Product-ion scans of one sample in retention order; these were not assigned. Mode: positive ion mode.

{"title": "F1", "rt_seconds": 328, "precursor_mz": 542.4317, "peaks": [[542.431, 100], [114.067, 29], [507.333, 18], [225.005, 6], [525.368, 5], [447.117, 5], [253.030, 3], [393.251, 2], [222.997, 2], [196.976, 2], [235.028, 2], [524.358, 2], [207.004, 2], [165.098, 2], [149.025, 2], [525.426, 1], [225.033, 1], [237.049, 1], [59.060, 1], [525.344, 1], [439.224, 1]]}

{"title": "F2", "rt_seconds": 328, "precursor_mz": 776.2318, "peaks": [[776.230, 100], [371.102, 69], [355.071, 67], [445.120, 39], [429.089, 39], [281.051, 33], [341.018, 29], [741.195, 28], [503.107, 28], [266.999, 13], [223.064, 12], [297.083, 11], [519.139, 10], [415.037, 6], [389.113, 5], [207.032, 4], [221.083, 2], [147.066, 2], [725.156, 2], [149.046, 2], [326.967, 1]]}

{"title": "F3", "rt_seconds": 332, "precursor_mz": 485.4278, "peaks": [[485.429, 100], [59.063, 26], [467.343, 8], [233.048, 6], [100.109, 5], [441.388, 4], [467.284, 3], [215.022, 1]]}

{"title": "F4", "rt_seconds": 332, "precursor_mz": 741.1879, "peaks": [[682.483, 100], [558.485, 100], [741.184, 60], [341.026, 34], [281.049, 33], [503.113, 26], [711.556, 18], [599.487, 17], [429.084, 16], [162.961, 15], [728.578, 14], [184.081, 11], [221.093, 8], [682.508, 4], [450.312, 4]]}

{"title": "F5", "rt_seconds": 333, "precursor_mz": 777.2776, "peaks": [[372.103, 100], [355.071, 95], [356.072, 92], [371.102, 85], [742.193, 77], [446.121, 69], [430.090, 61], [281.052, 52], [504.108, 50], [429.089, 45], [341.019, 41], [342.019, 36], [445.120, 35], [282.053, 34], [503.107, 27], [223.064, 19], [266.999, 18], [520.140, 17], [297.083, 16], [718.451, 12], [298.084, 11], [594.456, 11], [268.000, 10], [519.137, 8], [224.064, 8], [389.110, 7], [415.040, 7], [416.038, 6], [390.112, 6], [207.034, 5], [147.067, 5], [726.163, 5], [221.084, 4], [593.453, 4], [149.045, 3], [594.150, 3]]}

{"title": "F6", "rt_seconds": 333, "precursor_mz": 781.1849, "peaks": [[781.193, 100], [184.074, 10], [746.178, 3], [374.101, 3], [373.101, 3], [358.069, 3], [357.069, 2], [359.068, 2], [431.086, 2], [284.054, 2], [449.118, 2], [375.093, 1], [345.024, 1], [434.093, 1], [507.105, 1], [432.088, 1], [356.066, 1], [450.116, 1], [283.051, 1], [371.103, 1], [343.019, 1], [355.077, 1], [522.128, 1], [372.101, 1], [282.053, 1], [356.080, 1], [448.111, 1], [508.106, 1], [447.122, 1], [746.213, 1], [506.105, 1], [344.024, 1], [430.092, 1], [269.998, 1], [281.048, 1], [448.130, 1]]}

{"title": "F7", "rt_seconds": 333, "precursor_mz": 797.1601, "peaks": [[797.158, 100], [624.032, 7], [612.036, 4], [776.509, 3], [712.541, 3], [738.492, 2], [690.079, 2], [624.055, 2], [184.076, 1], [686.042, 1], [221.077, 1]]}

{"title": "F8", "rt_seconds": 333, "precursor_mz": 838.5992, "peaks": [[780.550, 100], [838.606, 53], [753.523, 25], [578.521, 17], [184.074, 15], [820.622, 10], [577.516, 6], [694.433, 3], [694.448, 2], [778.538, 2], [165.090, 2], [752.512, 2]]}

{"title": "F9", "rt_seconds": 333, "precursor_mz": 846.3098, "peaks": [[846.298, 100], [88.114, 24], [586.533, 10], [355.056, 8], [184.071, 7], [179.105, 5], [88.080, 4], [60.068, 3], [663.488, 3]]}

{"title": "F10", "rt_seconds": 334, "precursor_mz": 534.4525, "peaks": [[534.450, 100], [88.114, 82], [439.123, 13], [144.116, 7], [397.052, 4], [88.077, 3], [363.181, 2], [439.278, 2], [409.087, 2]]}

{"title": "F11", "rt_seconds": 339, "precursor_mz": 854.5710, "peaks": [[854.569, 100], [577.517, 15], [184.073, 13], [836.617, 2], [837.551, 2], [781.554, 1]]}

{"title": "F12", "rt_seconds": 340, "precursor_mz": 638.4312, "peaks": [[621.307, 100], [638.432, 76], [509.185, 22], [88.113, 16], [565.242, 14], [453.125, 4], [335.175, 4], [279.112, 3], [223.052, 3]]}

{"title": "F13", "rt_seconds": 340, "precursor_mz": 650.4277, "peaks": [[650.430, 100], [615.502, 10], [100.113, 9], [563.408, 8], [184.074, 4], [495.278, 3], [560.444, 1], [88.116, 1], [277.228, 1], [648.349, 1]]}

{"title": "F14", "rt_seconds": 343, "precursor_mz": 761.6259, "peaks": [[703.572, 100], [184.074, 28]]}

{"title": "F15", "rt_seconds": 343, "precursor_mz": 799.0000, "peaks": [[626.102, 100], [184.072, 80], [625.034, 33], [391.282, 26], [799.004, 25], [167.037, 6], [149.025, 5]]}

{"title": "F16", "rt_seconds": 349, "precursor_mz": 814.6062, "peaks": [[756.553, 100], [814.603, 22], [184.073, 15]]}

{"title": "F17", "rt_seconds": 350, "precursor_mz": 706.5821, "peaks": [[706.581, 100], [184.074, 28], [185.077, 10], [186.078, 9], [187.081, 1], [688.566, 1], [125.000, 1]]}

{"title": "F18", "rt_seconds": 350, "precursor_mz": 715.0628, "peaks": [[703.574, 100], [704.579, 96], [715.060, 58], [184.073, 48], [666.480, 42], [667.483, 30], [542.489, 21], [543.493, 13], [573.480, 8], [502.491, 4], [185.076, 4], [86.096, 3], [521.503, 2], [574.486, 2]]}

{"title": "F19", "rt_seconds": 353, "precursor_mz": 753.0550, "peaks": [[725.557, 100], [184.074, 71], [703.565, 69], [753.044, 47], [666.484, 28], [542.489, 26], [706.540, 25], [569.508, 23], [619.468, 21], [743.459, 15], [727.585, 13], [743.492, 9], [704.573, 8], [543.491, 7], [706.515, 6], [723.047, 6], [705.585, 6], [704.594, 6], [667.480, 6], [708.539, 5], [146.979, 5], [726.579, 4], [666.448, 4], [125.000, 4], [704.549, 4], [685.535, 4], [666.526, 4], [693.522, 3], [294.309, 3], [693.504, 3], [744.568, 2], [595.474, 2], [726.560, 2]]}

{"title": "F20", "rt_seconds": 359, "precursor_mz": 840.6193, "peaks": [[782.569, 100], [840.617, 25], [184.074, 12]]}

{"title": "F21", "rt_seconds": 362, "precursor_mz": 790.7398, "peaks": [[732.551, 100], [184.073, 22], [369.350, 21], [649.519, 12], [752.572, 8], [751.569, 7], [404.388, 7], [731.462, 3], [607.467, 2]]}

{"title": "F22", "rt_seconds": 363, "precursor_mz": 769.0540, "peaks": [[184.074, 100], [754.532, 69], [755.545, 60], [733.563, 57], [732.542, 52], [100.113, 35], [732.575, 29], [755.513, 20], [754.564, 20], [695.470, 19], [599.501, 18], [88.114, 16], [185.076, 14], [759.558, 13], [733.526, 13], [579.533, 13], [746.474, 10], [729.579, 10], [622.481, 9], [645.489, 6], [146.991, 6], [579.522, 6], [83.095, 4], [125.000, 4], [621.506, 3]]}

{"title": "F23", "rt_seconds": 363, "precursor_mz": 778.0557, "peaks": [[732.556, 100], [184.071, 27], [668.489, 18], [727.567, 16], [719.464, 10], [756.569, 7], [124.999, 4], [727.597, 4], [544.515, 3], [769.494, 3], [756.542, 3]]}

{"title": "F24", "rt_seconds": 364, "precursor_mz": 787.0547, "peaks": [[787.053, 100], [184.072, 58], [186.077, 14], [752.231, 11], [185.074, 10], [478.327, 8], [550.317, 5], [124.998, 3]]}

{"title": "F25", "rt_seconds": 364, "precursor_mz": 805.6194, "peaks": [[746.478, 100], [184.073, 93], [622.486, 90], [782.570, 39], [621.479, 16], [745.477, 12], [600.510, 10], [645.477, 8], [146.982, 7], [550.328, 6], [478.325, 6], [415.275, 5], [787.602, 5], [490.243, 5], [769.468, 5]]}

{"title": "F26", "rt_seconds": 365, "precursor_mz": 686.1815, "peaks": [[686.180, 100], [355.070, 80], [371.102, 52], [281.052, 29], [429.090, 17], [266.999, 14], [223.063, 13], [297.081, 10], [207.033, 7], [341.017, 7], [669.152, 5], [373.082, 5], [447.098, 3], [265.022, 2]]}

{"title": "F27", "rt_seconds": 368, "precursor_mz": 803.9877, "peaks": [[783.570, 100], [782.567, 82], [184.073, 69], [784.569, 41], [185.074, 7], [758.576, 4], [745.480, 4], [758.552, 3], [621.490, 2]]}

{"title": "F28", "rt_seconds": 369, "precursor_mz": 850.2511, "peaks": [[850.248, 100], [355.070, 65], [371.102, 51], [445.120, 32], [815.212, 28], [429.089, 27], [341.018, 19], [281.052, 17], [503.106, 10], [267.000, 8], [297.082, 7], [519.137, 6], [223.064, 6], [577.125, 5], [415.037, 3], [221.084, 2], [207.032, 2], [389.112, 2], [463.129, 2], [593.155, 2], [799.180, 1]]}

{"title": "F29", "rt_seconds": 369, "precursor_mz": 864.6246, "peaks": [[806.568, 100], [864.620, 24], [184.073, 11], [846.635, 2]]}

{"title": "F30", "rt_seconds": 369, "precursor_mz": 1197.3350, "peaks": [[1197.341, 100], [806.567, 77], [804.547, 58], [805.559, 44], [828.556, 37], [782.549, 35], [782.568, 34], [829.552, 20], [807.563, 13], [830.562, 13], [783.576, 13], [808.592, 10], [184.074, 10], [780.552, 9], [771.487, 8], [645.471, 8], [794.564, 7], [784.589, 7], [808.563, 6], [805.511, 6], [746.474, 5], [745.465, 5], [808.551, 4], [784.569, 4], [758.573, 4], [854.570, 4], [783.546, 4], [803.588, 3], [795.568, 3], [759.567, 3], [622.481, 2], [457.281, 2], [745.503, 2]]}

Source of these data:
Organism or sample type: Rattus norvegicus
Study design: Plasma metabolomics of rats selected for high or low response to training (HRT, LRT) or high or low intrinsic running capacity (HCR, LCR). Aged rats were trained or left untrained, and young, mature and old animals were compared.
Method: RP LC-QTOF
Material: plasma
Data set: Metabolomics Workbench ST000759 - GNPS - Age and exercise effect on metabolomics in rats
